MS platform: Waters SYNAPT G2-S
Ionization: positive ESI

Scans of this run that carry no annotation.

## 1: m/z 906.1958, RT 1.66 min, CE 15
#Ion m/z,INTENSITY
355.0546,100
906.1959,68
429.0689,64
281.0412,56
341.0024,49
221.0793,49
430.0663,39
356.0562,30
342.0025,23
266.9911,17
207.0273,15
431.0607,12
222.0834,9
416.0138,9
282.0388,9
147.0623,8
343.0072,8
400.9661,7

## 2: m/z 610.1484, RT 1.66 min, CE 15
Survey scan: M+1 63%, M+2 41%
#Ion m/z,INTENSITY
355.0548,100
266.9905,58
281.0428,55
221.0781,40
400.9644,29
610.1520,26
356.0594,23
357.0550,20
230.7597,19
267.9902,15
282.0461,12
222.0803,12
283.0402,11
147.0632,10
73.0492,7
147.0679,7
401.9650,7
415.0226,6

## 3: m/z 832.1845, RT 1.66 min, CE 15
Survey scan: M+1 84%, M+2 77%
#Ion m/z,INTENSITY
355.0549,100
281.0418,60
221.0800,42
832.1855,40
266.9915,33
147.0652,20
341.0059,17
282.0424,15
356.0561,15
429.0657,13
326.9524,12
815.1461,7
222.0790,6
283.0389,6
416.0177,6
356.9415,5
356.0679,5
430.0662,5

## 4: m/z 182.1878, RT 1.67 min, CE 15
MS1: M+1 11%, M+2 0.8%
#Ion m/z,INTENSITY
182.1869,100
110.0883,7
100.1142,7
83.0885,7
177.8929,5
121.0494,5
98.9769,4
100.1096,3
99.9719,2
112.1119,2
55.0584,2
147.0957,2

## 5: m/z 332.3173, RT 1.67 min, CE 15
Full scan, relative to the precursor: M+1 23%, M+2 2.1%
#Ion m/z,INTENSITY
332.3191,100
240.2625,44
91.0564,20
241.2645,7
241.2542,1
183.0385,1
258.2692,1

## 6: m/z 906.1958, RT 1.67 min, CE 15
#Ion m/z,INTENSITY
429.0670,100
221.0791,88
906.1966,76
355.0530,73
281.0413,45
341.0063,36
207.0281,34
356.0539,33
342.0076,23
431.0664,21
342.9996,21
340.9984,21
430.0658,21
266.9896,19
268.9734,17
73.0508,16
326.9557,13
357.0526,13

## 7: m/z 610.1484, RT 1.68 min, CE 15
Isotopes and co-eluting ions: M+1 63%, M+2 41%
#Ion m/z,INTENSITY
355.0551,100
266.9906,62
221.0788,40
281.0418,36
357.0509,29
356.0555,25
147.0647,23
400.9623,20
610.1414,19
73.0502,17
267.9932,12
282.0394,12
268.9899,11
283.0400,11
326.9538,10
267.9865,9
223.0811,7
250.9577,7

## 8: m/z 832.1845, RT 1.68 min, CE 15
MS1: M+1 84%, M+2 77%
#Ion m/z,INTENSITY
355.0535,100
281.0403,68
221.0788,55
356.0522,32
832.1822,32
266.9911,25
341.0040,23
415.0152,22
282.0388,19
357.0510,18
147.0649,13
342.0034,12
73.0496,10
207.0267,10
324.9752,8
266.9856,7
504.0887,7
503.0878,6

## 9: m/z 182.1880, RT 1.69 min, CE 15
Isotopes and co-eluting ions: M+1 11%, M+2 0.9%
#Ion m/z,INTENSITY
182.1871,100
83.0875,13
145.9011,8
100.1158,7
98.9228,6
106.0417,5
127.1041,5
114.8391,4
73.0420,4
142.0387,3
124.0283,3
141.9863,3
83.0910,3
125.0626,3
100.9664,3
53.0804,3
96.9963,3
62.9917,3

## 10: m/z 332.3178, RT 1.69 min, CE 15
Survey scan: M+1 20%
#Ion m/z,INTENSITY
332.3181,100
240.2620,50
91.0570,18
241.2653,7
242.2650,1
92.0624,1
242.2737,1
315.0458,1

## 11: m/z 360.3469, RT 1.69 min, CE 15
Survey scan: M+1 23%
#Ion m/z,INTENSITY
360.3466,100
268.2907,37
91.0574,11
269.2951,8
62.9864,3
58.0697,2
286.3000,2
271.1157,2
253.0981,2
303.1830,2
173.1116,1
332.2488,1
166.0056,1
242.0947,1
116.9354,1
270.2951,1
266.2578,1
119.0889,1

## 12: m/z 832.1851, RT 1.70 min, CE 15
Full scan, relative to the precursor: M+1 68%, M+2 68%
#Ion m/z,INTENSITY
355.0542,100
281.0410,68
221.0799,55
356.0525,43
357.0513,34
341.0027,32
832.1794,31
266.9906,20
207.0283,18
73.0507,13
832.1960,13
222.0823,12
147.0645,11
342.0060,11
429.0718,10
326.9554,9
282.0432,9
415.0218,8

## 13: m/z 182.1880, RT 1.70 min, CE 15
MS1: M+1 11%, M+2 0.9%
#Ion m/z,INTENSITY
182.1865,100
100.1143,32
83.0885,17
176.0759,5
140.1203,4
170.0510,3
93.0620,3
87.0375,1
101.9626,1

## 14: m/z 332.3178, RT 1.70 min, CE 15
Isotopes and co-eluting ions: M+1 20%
#Ion m/z,INTENSITY
332.3166,100
240.2617,44
91.0565,20
241.2648,10
92.0581,2
58.0689,1

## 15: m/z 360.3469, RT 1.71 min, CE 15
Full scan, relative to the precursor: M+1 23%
#Ion m/z,INTENSITY
360.3466,100
268.2920,38
91.0571,18
269.2970,7
281.2797,4
200.0401,2
270.2951,2
58.0694,1
269.1736,1
350.0516,1
92.0592,1
215.0798,1
133.1015,1
119.0863,1
212.8762,1
269.8432,1
324.2062,1
155.1006,1

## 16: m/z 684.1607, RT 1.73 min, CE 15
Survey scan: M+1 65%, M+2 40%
#Ion m/z,INTENSITY
341.0035,100
429.0664,69
355.0545,40
266.9892,36
221.0806,35
430.0677,28
281.0420,28
441.2841,15
342.0038,15
147.0638,14
604.9523,13
343.0033,12
326.9725,10
324.9707,10
103.1302,10
400.9617,10
684.1595,10
544.2308,9

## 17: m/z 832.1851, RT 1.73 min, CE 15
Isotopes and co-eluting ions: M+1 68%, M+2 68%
#Ion m/z,INTENSITY
355.0533,100
281.0408,63
832.1851,39
221.0826,33
400.9642,31
356.0556,29
341.0040,27
326.9518,25
281.0488,22
417.0242,20
503.0768,18
357.0467,17
537.3735,15
342.0014,14
266.9886,14
73.0495,13
207.0312,13
266.9948,13

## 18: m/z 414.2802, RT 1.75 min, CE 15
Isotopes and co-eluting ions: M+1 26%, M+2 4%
#Ion m/z,INTENSITY
414.2806,100
339.2539,54
321.2446,41
201.1598,30
105.0717,26
159.1156,24
133.1014,24
215.1749,23
145.1007,23
119.0870,22
147.1167,19
93.0722,18
175.1459,18
107.0876,17
340.2579,16
161.1315,15
131.0861,15
185.1298,15

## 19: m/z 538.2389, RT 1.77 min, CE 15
#Ion m/z,INTENSITY
520.2224,100
502.2309,87
484.2238,83
395.2365,67
413.2461,65
148.0033,65
486.2388,48
502.2095,36
521.2244,34
504.2476,32
485.2267,31
520.2426,29
522.2542,27
503.2339,23
413.2280,21
397.2533,15
396.2364,15
503.2134,13

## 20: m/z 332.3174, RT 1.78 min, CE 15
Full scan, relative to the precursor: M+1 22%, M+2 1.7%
#Ion m/z,INTENSITY
332.3182,100
240.2625,43
91.0567,23
241.2653,9
240.8013,2
117.0588,1
92.0589,1
258.2726,1

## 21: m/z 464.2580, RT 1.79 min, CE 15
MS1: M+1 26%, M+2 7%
#Ion m/z,INTENSITY
464.2580,100
126.0225,31
339.2544,29
321.2448,25
215.1736,18
187.1448,12
105.0713,12
201.1589,12
145.1006,12
208.0576,12
161.1314,11
340.2576,10
131.0860,9
147.1166,9
229.1512,9
199.1446,9
107.0874,9
121.1026,9

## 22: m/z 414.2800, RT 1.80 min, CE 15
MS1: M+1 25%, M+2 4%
#Ion m/z,INTENSITY
414.2814,100
321.2433,57
339.2540,53
145.1009,47
133.1021,36
173.1304,35
215.1735,31
159.1156,29
175.1472,26
93.0728,24
119.0856,24
131.0863,23
91.0572,20
177.1250,20
107.0883,18
340.2565,17
322.2488,17
143.0873,14

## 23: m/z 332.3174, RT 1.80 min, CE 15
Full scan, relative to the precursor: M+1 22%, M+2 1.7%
#Ion m/z,INTENSITY
332.3169,100
240.2627,38
91.0572,12
241.2665,5
241.2621,3
239.1778,1
258.2726,1
265.1467,1

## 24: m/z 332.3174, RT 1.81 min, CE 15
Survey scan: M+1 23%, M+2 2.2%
#Ion m/z,INTENSITY
332.3177,100
240.2617,47
91.0566,19
241.2640,9
92.0589,2
137.1176,1
71.0849,1

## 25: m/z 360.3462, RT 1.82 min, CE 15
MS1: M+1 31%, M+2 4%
#Ion m/z,INTENSITY
360.3464,100
268.2904,39
91.0571,17
269.2946,9
346.8455,4
58.0686,2
190.0757,2
84.0823,2
133.0766,2
78.9175,2
92.0620,2
331.0947,2
92.1194,1
106.9148,1
54.9995,1
119.0889,1
198.2166,1
276.7230,1

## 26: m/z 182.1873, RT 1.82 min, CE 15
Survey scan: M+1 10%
#Ion m/z,INTENSITY
182.1886,100
165.0693,66
124.0963,61
126.0066,52
142.0753,34
129.9665,32
108.0806,27
123.0930,21
167.0835,21

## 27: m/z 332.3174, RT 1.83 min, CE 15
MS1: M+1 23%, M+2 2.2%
#Ion m/z,INTENSITY
332.3171,100
240.2618,49
91.0562,15
241.2635,10
92.0597,2

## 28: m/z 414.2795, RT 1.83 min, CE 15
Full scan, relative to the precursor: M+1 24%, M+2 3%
#Ion m/z,INTENSITY
414.2791,100
339.2519,70
145.1010,44
201.1607,43
131.0855,40
133.1003,39
175.1453,38
159.1156,36
158.0797,29
161.1308,28
185.1281,27
135.1186,23
321.2409,23
340.2577,22
121.1026,22
321.2466,21
239.1738,21
119.0880,21

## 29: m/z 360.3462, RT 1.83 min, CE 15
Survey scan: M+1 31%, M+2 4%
#Ion m/z,INTENSITY
360.3472,100
268.2908,37
91.0568,12
269.2957,8
111.0956,2
270.2973,1
137.1121,1
119.0876,1
275.1785,1
175.1184,1
92.0606,1
84.0827,1
156.8293,1
260.9497,1
279.1325,1
223.1248,1
168.0852,1
328.9473,1

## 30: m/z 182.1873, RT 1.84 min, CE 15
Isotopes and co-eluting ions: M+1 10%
#Ion m/z,INTENSITY
182.1884,100
123.8367,70
137.1091,69
77.0417,42
100.1138,41
138.1041,30
113.1081,29
156.0847,28
128.0562,24
85.9330,23
166.0760,20
169.0922,19
167.0816,18
98.9787,15

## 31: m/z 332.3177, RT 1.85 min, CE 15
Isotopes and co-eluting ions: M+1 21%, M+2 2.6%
#Ion m/z,INTENSITY
332.3181,100
240.2618,45
91.0564,20
241.2656,7
92.0607,4
242.2660,2
256.1505,1
317.8433,1

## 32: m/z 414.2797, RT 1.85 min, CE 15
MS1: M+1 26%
#Ion m/z,INTENSITY
414.2783,100
201.1586,31
215.1732,26
321.2432,26
133.1007,23
121.1038,22
135.1163,19
147.1163,19
185.1305,16
119.0884,15
227.1760,15
211.1439,14
157.0979,13
93.0739,13
79.0569,12
117.0700,12
158.0785,12
105.0726,11

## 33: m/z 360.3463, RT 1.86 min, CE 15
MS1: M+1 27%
#Ion m/z,INTENSITY
360.3461,100
268.2906,29
91.0569,16
268.2957,11
269.2952,9
281.1860,3
218.9383,2
270.2943,2
188.9101,1
268.8516,1
154.0880,1
130.0978,1
184.1118,1
58.0679,1
207.0967,1
65.0422,1
253.1311,1
209.0963,1

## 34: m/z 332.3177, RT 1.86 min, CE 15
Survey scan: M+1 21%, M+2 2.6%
#Ion m/z,INTENSITY
332.3176,100
240.2628,46
91.0565,17
241.2643,4
241.2702,2
293.0007,1
92.0607,1
91.1151,1

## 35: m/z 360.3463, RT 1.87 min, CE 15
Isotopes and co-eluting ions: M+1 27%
#Ion m/z,INTENSITY
360.3459,100
268.2914,40
91.0570,14
269.2939,9
352.1831,4
302.2123,2
346.6767,2
342.0036,1
171.1127,1
167.0709,1
303.0935,1
341.3257,1
232.2593,1
255.0896,1
268.3144,1
297.9009,1
268.3266,1

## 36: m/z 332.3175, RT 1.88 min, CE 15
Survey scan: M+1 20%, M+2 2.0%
#Ion m/z,INTENSITY
332.3175,100
240.2621,43
91.0566,13
241.2651,8
236.2177,1
92.0602,1
65.0430,1

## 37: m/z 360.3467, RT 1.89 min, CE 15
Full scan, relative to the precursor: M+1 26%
#Ion m/z,INTENSITY
360.3471,100
268.2907,31
91.0573,14
269.2941,7
119.0857,2
290.7980,1
284.1842,1
328.9492,1
136.1112,1
239.1416,1
350.0124,1
227.9924,1
268.8244,1
275.1208,1
142.1589,1
168.0094,1
79.0586,1
293.7199,1

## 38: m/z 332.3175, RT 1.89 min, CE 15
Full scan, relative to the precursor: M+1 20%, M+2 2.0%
#Ion m/z,INTENSITY
332.3174,100
240.2618,51
91.0566,15
241.2649,13
92.0604,2

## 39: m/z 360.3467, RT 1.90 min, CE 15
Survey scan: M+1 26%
#Ion m/z,INTENSITY
360.3466,100
268.2896,36
91.0566,11
269.2950,5
221.1379,1
349.9865,1
84.0844,1
214.0265,1
346.2289,1
284.0511,1
268.3167,1

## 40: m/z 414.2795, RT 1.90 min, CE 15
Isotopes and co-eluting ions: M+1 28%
#Ion m/z,INTENSITY
339.2533,100
414.2848,87
414.2737,76
133.1012,76
145.1001,68
201.1618,67
147.1162,62
57.9215,57
321.2472,48
187.1466,46
105.0715,45
231.1679,39
107.0877,37
131.0853,35
95.0881,34
117.0694,34
199.1460,33
340.2597,32

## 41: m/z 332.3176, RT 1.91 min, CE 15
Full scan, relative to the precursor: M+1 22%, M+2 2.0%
#Ion m/z,INTENSITY
332.3181,100
240.2625,44
91.0569,16
241.2664,7
241.2616,3
92.0603,2
242.2688,1
276.0919,1
58.0696,1

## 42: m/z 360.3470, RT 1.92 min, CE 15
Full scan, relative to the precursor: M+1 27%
#Ion m/z,INTENSITY
360.3462,100
268.2916,40
91.0574,15
269.2925,9
270.2974,3
202.9263,2
188.1427,2
109.0426,1
234.0702,1
269.8891,1
327.8939,1
133.0723,1

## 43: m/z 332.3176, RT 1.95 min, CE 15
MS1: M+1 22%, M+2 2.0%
#Ion m/z,INTENSITY
332.3179,100
240.2626,45
91.0568,18
241.2647,7
58.0680,1

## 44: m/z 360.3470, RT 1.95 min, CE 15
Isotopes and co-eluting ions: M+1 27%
#Ion m/z,INTENSITY
360.3472,100
268.2909,31
91.0571,10
269.2941,6
336.7489,2
228.9965,1
58.0703,1

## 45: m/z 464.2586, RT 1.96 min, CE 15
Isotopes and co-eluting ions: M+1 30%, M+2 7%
#Ion m/z,INTENSITY
464.2575,100
126.0220,42
321.2452,24
105.0716,19
133.1022,13
209.1282,12
203.1390,12
144.0882,11
161.1333,10
338.2431,10
107.0877,10
201.1600,9
135.1167,9
239.1740,9
215.1747,8
145.1003,8
159.1170,8
173.1265,8

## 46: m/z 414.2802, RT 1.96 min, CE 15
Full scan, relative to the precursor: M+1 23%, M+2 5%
#Ion m/z,INTENSITY
414.2780,100
107.0874,61
339.2567,49
119.0862,49
105.0724,49
201.1583,40
133.1011,39
145.1011,38
321.2419,36
185.1313,35
338.2424,34
159.1160,31
340.2565,28
241.1898,25
215.1754,24
95.0896,23
155.0854,22
212.1471,22

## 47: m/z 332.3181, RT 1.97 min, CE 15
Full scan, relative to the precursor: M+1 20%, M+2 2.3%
#Ion m/z,INTENSITY
332.3182,100
240.2623,47
91.0567,16
241.2648,9
92.0600,2

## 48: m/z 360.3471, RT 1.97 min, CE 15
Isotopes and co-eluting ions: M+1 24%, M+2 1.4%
#Ion m/z,INTENSITY
360.3474,100
268.2918,36
91.0568,17
269.2960,6
270.2967,2
321.7867,1
318.1142,1
276.9178,1
284.7035,1
122.0708,1
92.0616,1
149.0217,1
351.2242,1
357.0255,1

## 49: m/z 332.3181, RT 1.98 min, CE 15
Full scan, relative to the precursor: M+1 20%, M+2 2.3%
#Ion m/z,INTENSITY
332.3181,100
240.2627,40
91.0569,13
241.2658,5
92.0601,2
242.2679,1

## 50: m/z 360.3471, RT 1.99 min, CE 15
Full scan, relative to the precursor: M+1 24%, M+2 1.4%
#Ion m/z,INTENSITY
360.3468,100
268.2917,40
91.0567,15
269.2935,6
92.0600,2
281.8669,1
268.7701,1
243.1546,1

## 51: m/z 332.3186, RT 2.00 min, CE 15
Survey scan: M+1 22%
#Ion m/z,INTENSITY
332.3180,100
240.2618,45
91.0566,11
241.2654,7
92.0600,1

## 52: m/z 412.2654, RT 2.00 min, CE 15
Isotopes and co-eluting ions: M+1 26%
#Ion m/z,INTENSITY
337.2395,100
412.2648,99
209.1290,89
319.2291,72
157.1008,64
159.1149,47
199.1451,44
131.0866,44
225.1577,43
211.1435,41
227.1369,41
169.0986,35
91.0569,35
105.0723,35
145.1010,34
213.1592,33
143.0844,32
171.1131,31

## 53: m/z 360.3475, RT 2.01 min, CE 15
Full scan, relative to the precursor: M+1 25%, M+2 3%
#Ion m/z,INTENSITY
360.3471,100
268.2912,39
91.0563,10
269.2932,9
68.0534,1
92.0607,1
65.0415,1

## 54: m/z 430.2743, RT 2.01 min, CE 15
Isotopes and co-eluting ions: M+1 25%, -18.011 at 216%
#Ion m/z,INTENSITY
412.2652,100
337.2398,97
319.2287,66
209.1267,59
413.2672,51
338.2434,27
171.1143,26
185.1294,23
199.1425,22
157.0999,22
213.1591,21
227.1381,21
159.1151,19
145.1018,18
211.1443,18
227.1720,17
129.0712,16
183.1155,15

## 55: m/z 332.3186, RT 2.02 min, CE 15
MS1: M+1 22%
#Ion m/z,INTENSITY
332.3183,100
240.2626,41
91.0572,17
241.2657,9
92.0599,1

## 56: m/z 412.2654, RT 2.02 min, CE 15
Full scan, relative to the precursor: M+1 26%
#Ion m/z,INTENSITY
412.2646,100
337.2395,91
209.1280,52
319.2290,45
183.1133,34
213.1591,33
105.0718,31
145.1014,30
169.0997,30
157.0999,27
199.1451,27
185.1291,26
338.2425,24
320.2319,23
147.1160,23
143.0856,21
158.0798,20
133.1015,20

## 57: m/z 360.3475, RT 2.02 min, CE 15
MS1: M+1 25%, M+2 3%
#Ion m/z,INTENSITY
360.3470,100
268.2902,32
91.0569,16
269.2946,7
92.0585,2
270.2968,1
149.0221,1
313.3477,1
212.7663,1
275.1040,1
119.0887,1

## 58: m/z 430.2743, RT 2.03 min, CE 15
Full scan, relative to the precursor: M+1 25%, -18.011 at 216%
#Ion m/z,INTENSITY
412.2643,100
337.2390,65
319.2282,46
209.1285,41
338.2431,37
413.2687,28
157.1007,27
183.1138,24
171.1130,22
213.1589,18
185.1295,17
225.1612,17
105.0728,16
227.1729,16
215.1791,15
211.1448,14
201.1608,14
131.0857,14

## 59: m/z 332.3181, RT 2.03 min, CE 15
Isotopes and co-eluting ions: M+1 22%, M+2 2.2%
#Ion m/z,INTENSITY
332.3181,100
240.2621,41
91.0568,15
241.2649,7
58.0678,1

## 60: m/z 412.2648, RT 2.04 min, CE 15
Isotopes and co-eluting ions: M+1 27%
#Ion m/z,INTENSITY
337.2393,100
412.2653,100
319.2278,68
145.1008,47
157.1018,39
185.1297,36
143.0849,35
225.1579,34
213.1597,33
133.1025,33
183.1145,33
339.2560,32
227.1396,32
169.1004,31
131.0862,29
338.2411,28
171.1143,27
159.1160,27

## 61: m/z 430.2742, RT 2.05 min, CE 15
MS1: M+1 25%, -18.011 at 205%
#Ion m/z,INTENSITY
412.2656,100
337.2379,93
209.1287,81
319.2291,55
227.1387,40
157.1008,38
185.1304,35
213.1575,35
413.2681,31
145.1020,29
155.0838,27
225.1603,25
211.1435,24
338.2446,22
293.2201,21
171.1149,21
169.0998,19
227.1734,18

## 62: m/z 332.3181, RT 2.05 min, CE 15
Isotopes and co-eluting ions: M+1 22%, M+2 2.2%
#Ion m/z,INTENSITY
332.3185,100
240.2623,47
91.0568,15
241.2655,7
92.0591,1
242.2704,1

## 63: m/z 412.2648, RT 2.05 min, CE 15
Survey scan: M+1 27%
#Ion m/z,INTENSITY
412.2641,100
209.1284,73
337.2384,66
319.2302,59
147.1173,42
225.1582,41
105.0738,40
183.1148,39
159.1154,38
338.2419,38
171.1150,37
119.0860,37
145.1025,36
133.1019,35
211.1429,34
199.1435,32
91.0577,31
143.0842,28

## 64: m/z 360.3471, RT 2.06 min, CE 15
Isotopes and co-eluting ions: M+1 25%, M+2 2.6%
#Ion m/z,INTENSITY
360.3467,100
268.2917,43
91.0570,10
269.2952,8
92.0614,3
340.8785,1
270.2929,1

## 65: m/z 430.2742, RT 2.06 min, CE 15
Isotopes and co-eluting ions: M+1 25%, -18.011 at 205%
#Ion m/z,INTENSITY
412.2650,100
337.2379,60
319.2296,49
209.1285,35
145.1008,27
320.2359,25
413.2670,23
225.1560,21
227.1376,19
197.1293,18
199.1449,18
119.0860,17
338.2403,17
227.1744,16
211.1408,16
213.1577,16
157.0985,15
183.1163,15

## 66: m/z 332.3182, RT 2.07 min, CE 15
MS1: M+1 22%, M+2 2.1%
#Ion m/z,INTENSITY
332.3182,100
240.2624,40
91.0570,19
241.2657,8
92.0599,1

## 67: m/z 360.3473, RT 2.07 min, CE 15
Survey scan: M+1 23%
#Ion m/z,INTENSITY
360.3472,100
268.2907,36
91.0571,14
269.2943,10

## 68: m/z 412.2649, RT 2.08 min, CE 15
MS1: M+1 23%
#Ion m/z,INTENSITY
412.2645,100
337.2392,93
319.2292,87
209.1263,54
159.1156,41
119.0868,40
105.0715,35
143.0860,35
147.1153,32
133.1025,30
169.1003,30
145.1006,30
157.0990,28
199.1443,27
171.1153,25
185.1287,25
215.1754,24
158.0796,23

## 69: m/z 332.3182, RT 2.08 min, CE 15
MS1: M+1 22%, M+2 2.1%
#Ion m/z,INTENSITY
332.3181,100
240.2626,41
91.0571,15
241.2659,7
92.0606,2

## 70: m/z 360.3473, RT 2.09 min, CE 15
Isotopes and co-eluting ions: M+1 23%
#Ion m/z,INTENSITY
360.3474,100
268.2912,36
91.0567,13
269.2968,8
270.2935,1

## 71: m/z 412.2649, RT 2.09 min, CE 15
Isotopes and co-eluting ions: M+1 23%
#Ion m/z,INTENSITY
412.2650,100
337.2402,92
319.2274,53
209.1270,52
131.0856,47
105.0711,43
211.1428,40
227.1730,38
145.1012,36
161.1320,34
133.1015,33
339.2524,32
143.0865,29
159.1157,28
107.0855,28
119.0871,27
169.0981,24
241.1885,24

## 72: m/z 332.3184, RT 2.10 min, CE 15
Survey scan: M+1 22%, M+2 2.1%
#Ion m/z,INTENSITY
332.3185,100
240.2627,45
91.0567,15
241.2657,7
58.0686,1
92.0605,1

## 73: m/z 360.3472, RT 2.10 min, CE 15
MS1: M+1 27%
#Ion m/z,INTENSITY
360.3476,100
268.2914,34
91.0570,21
269.2940,6
92.0606,2
279.3196,1
350.2340,1

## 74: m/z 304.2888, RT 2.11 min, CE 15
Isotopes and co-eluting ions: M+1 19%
#Ion m/z,INTENSITY
304.2872,100
212.2334,74
91.0569,52
304.2925,36
213.2352,17
178.9637,5
251.9028,4
92.0607,3
136.1117,2
93.0637,2
249.1501,2
265.0036,2
301.3686,2
97.1039,2
250.9636,2
